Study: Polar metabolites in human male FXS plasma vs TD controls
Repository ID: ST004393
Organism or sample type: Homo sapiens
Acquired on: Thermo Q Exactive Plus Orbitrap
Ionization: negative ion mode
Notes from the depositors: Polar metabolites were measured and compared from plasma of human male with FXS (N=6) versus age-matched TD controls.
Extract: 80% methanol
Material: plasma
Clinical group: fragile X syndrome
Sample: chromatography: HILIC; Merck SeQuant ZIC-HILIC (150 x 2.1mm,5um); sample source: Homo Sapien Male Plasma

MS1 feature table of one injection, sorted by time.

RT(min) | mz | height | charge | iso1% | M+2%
9.08 | 175.017 | 6.9e4 | - | - | -
9.10 | 94.992 | 1.5e5 | - | - | -
9.13 | 94.976 | 2.0e5 | - | - | -
9.13 | 106.980 | 1.4e5 | - | - | -
9.13 | 340.022 | 1.1e5 | - | - | -
9.15 | 298.034 | 1.2e5 | - | - | -
9.15 | 118.021 | 8.4e4 | - | - | -
9.15 | 84.942 | 7.2e4 | - | - | -
9.16 | 294.993 | 1.8e5 | - | - | -
9.18 | 372.971 | 3.3e5 | - | - | -
9.18 | 130.022 | 3.1e5 | - | - | -
9.18 | 516.030 | 7.0e4 | - | - | -
9.18 | 198.954 | 6.6e4 | - | - | -
9.20 | 118.040 | 5.3e5 | - | - | -
9.20 | 71.012 | 4.9e5 | - | - | -
9.20 | 133.051 | 3.8e5 | - | - | -
9.20 | 94.976 | 2.0e5 | - | - | -
9.20 | 135.030 | 1.1e5 | - | - | -
9.20 | 89.013 | 1.1e5 | - | - | -
9.20 | 171.040 | 7.9e4 | - | - | -
9.20 | 94.970 | 6.6e4 | - | - | -
9.20 | 136.990 | 6.6e4 | - | - | -
9.20 | 390.982 | 3.2e5 | 1 | 16 | -
9.20 | 371.974 | 8.7e4 | - | - | -
9.22 | 165.040 | 6.4e5 | - | - | -
9.22 | 116.034 | 5.7e5 | - | - | -
9.22 | 83.012 | 5.1e5 | - | - | -
9.22 | 74.992 | 1.6e5 | - | - | -
9.22 | 130.997 | 1.0e5 | - | - | -
9.22 | 120.995 | 9.4e4 | - | - | -
9.22 | 190.035 | 8.7e4 | - | - | -
9.22 | 408.992 | 8.1e4 | 1 | 19 | -
9.22 | 206.996 | 7.4e4 | - | - | -
9.22 | 180.033 | 7.4e4 | - | - | -
9.22 | 298.024 | 7.2e4 | - | - | -
9.23 | 284.974 | 1.5e5 | - | - | -
9.23 | 468.959 | 8.6e4 | 1 | 22 | -
9.23 | 389.985 | 8.1e4 | - | - | -
9.25 | 166.050 | 6.6e4 | - | - | -
9.27 | 88.011 | 1.7e5 | - | - | -
9.27 | 188.985 | 1.1e5 | - | - | -
9.27 | 89.013 | 9.8e4 | - | - | -
9.27 | 450.948 | 9.2e4 | - | - | -
9.27 | 569.055 | 8.6e4 | 1 | 20 | 13
9.30 | 241.012 | 2.0e5 | - | - | -
9.30 | 151.984 | 1.3e5 | - | - | -
9.30 | 94.991 | 1.2e5 | - | - | -
9.30 | 193.023 | 9.2e4 | - | - | -
9.30 | 99.044 | 8.8e4 | - | - | -
9.30 | 364.985 | 7.1e4 | - | - | -
9.32 | 93.033 | 5.9e5 | - | - | -
9.32 | 120.011 | 4.3e5 | - | - | -
9.32 | 247.031 | 1.1e5 | - | - | -
9.32 | 78.973 | 8.0e4 | - | - | -
9.32 | 460.973 | 7.9e4 | 1 | 20 | -
9.32 | 260.999 | 1.7e5 | 1 | 15 | 9
9.34 | 130.040 | 6.9e5 | - | - | -
9.34 | 133.051 | 6.3e5 | - | - | -
9.34 | 147.067 | 4.1e5 | - | - | -
9.34 | 202.073 | 2.8e5 | - | - | -
9.34 | 442.963 | 2.7e5 | 1 | 18 | 11
9.34 | 146.035 | 2.6e5 | - | - | -
9.34 | 108.038 | 2.0e5 | - | - | -
9.34 | 228.089 | 1.9e5 | - | - | -
9.34 | 225.089 | 1.6e5 | 1 | 6 | -
9.34 | 119.060 | 1.4e5 | - | - | -
9.34 | 191.057 | 1.2e5 | - | - | -
9.34 | 158.071 | 1.2e5 | - | - | -
9.34 | 108.055 | 1.2e5 | - | - | -
9.34 | 241.084 | 1.1e5 | - | - | -
9.34 | 148.062 | 1.1e5 | - | - | -
9.34 | 229.084 | 1.1e5 | - | - | -
9.34 | 203.093 | 1.0e5 | - | - | -
9.34 | 226.073 | 1.0e5 | - | - | -
9.34 | 89.036 | 8.0e4 | - | - | -
9.34 | 134.071 | 7.9e4 | - | - | -
9.34 | 253.084 | 7.6e4 | - | - | -
9.35 | 230.104 | 9.8e4 | - | - | -
9.35 | 223.073 | 6.5e4 | - | - | -
9.37 | 152.001 | 4.0e5 | - | - | -
9.37 | 240.020 | 1.5e5 | - | - | -
9.37 | 195.050 | 7.6e4 | - | - | -
9.37 | 170.046 | 7.2e4 | - | - | -
9.37 | 261.029 | 2.2e5 | 1 | 5 | 4
9.39 | 167.001 | 9.1e4 | - | - | -
9.39 | 154.959 | 7.0e4 | - | - | -
9.40 | 520.940 | 1.4e5 | 1 | 31 | -
9.42 | 94.976 | 2.2e5 | - | - | -
9.42 | 172.969 | 6.8e4 | - | - | -
9.44 | 121.040 | 6.9e5 | - | - | -
9.44 | 94.991 | 1.5e5 | - | - | -
9.44 | 137.023 | 8.4e4 | - | - | -
9.44 | 203.057 | 8.4e4 | - | - | -
9.44 | 124.006 | 6.4e4 | - | - | -
9.46 | 171.067 | 7.8e5 | - | - | -
9.46 | 90.008 | 6.0e5 | - | - | -
9.46 | 159.067 | 6.0e5 | - | - | -
9.46 | 105.045 | 5.6e5 | - | - | -
9.46 | 150.066 | 4.6e5 | - | - | -
9.46 | 175.062 | 4.4e5 | - | - | -
